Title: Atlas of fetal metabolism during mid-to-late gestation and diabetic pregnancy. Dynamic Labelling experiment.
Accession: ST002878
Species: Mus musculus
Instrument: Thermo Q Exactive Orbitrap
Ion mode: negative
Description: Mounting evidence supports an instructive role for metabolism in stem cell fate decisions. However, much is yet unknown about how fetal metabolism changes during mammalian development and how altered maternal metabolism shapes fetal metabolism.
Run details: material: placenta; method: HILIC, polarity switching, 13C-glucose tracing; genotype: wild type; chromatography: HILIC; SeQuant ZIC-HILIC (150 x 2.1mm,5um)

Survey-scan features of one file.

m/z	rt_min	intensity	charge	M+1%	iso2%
276.9309	10.21	4.3e4	-	-	-
298.9127	10.21	4.1e4	-	-	-
150.9610	10.21	3.9e4	-	-	-
204.9121	10.21	3.3e4	-	-	-
262.9525	10.21	3.3e4	-	-	-
320.8944	10.21	3.0e4	-	-	-
194.9390	10.21	2.5e4	-	-	-
215.0461	10.21	2.1e4	-	-	-
314.8867	10.21	1.8e4	-	-	-
206.9488	10.21	1.7e4	-	-	-
300.9017	10.21	1.7e4	-	-	-
358.8790	10.21	1.6e4	-	-	-
335.9011	10.21	1.5e4	-	-	-
214.9383	10.21	1.5e4	-	-	-
219.9388	10.21	1.3e4	-	-	-
170.0808	10.21	1.2e4	-	-	-
260.9281	10.21	1.2e4	-	-	-
366.9256	10.26	2.3e5	1	15	8
236.0224	10.26	1.6e5	-	-	-
198.9531	10.26	1.6e5	-	-	-
138.9862	10.26	1.0e5	-	-	-
110.9686	10.26	9.3e4	-	-	-
205.0342	10.26	7.2e4	-	-	-
290.9458	10.26	6.6e4	-	-	-
192.9605	10.26	6.3e4	-	-	-
365.9293	10.26	5.4e4	-	-	-
197.9567	10.26	4.0e4	-	-	-
444.9020	10.26	3.4e4	-	-	-
114.9830	10.26	2.9e4	-	-	-
257.9240	10.26	2.8e4	-	-	-
273.8824	10.26	1.7e4	-	-	-
292.8910	10.26	1.2e4	-	-	-
270.9384	10.32	2.4e5	-	-	-
209.9753	10.32	1.1e5	-	-	-
216.9176	10.32	9.7e4	-	-	-
989.3178	10.32	8.9e4	1	41	-
348.9153	10.32	8.4e4	-	-	-
204.9979	10.32	7.3e4	-	-	-
269.9419	10.32	6.2e4	-	-	-
228.9201	10.32	5.6e4	-	-	-
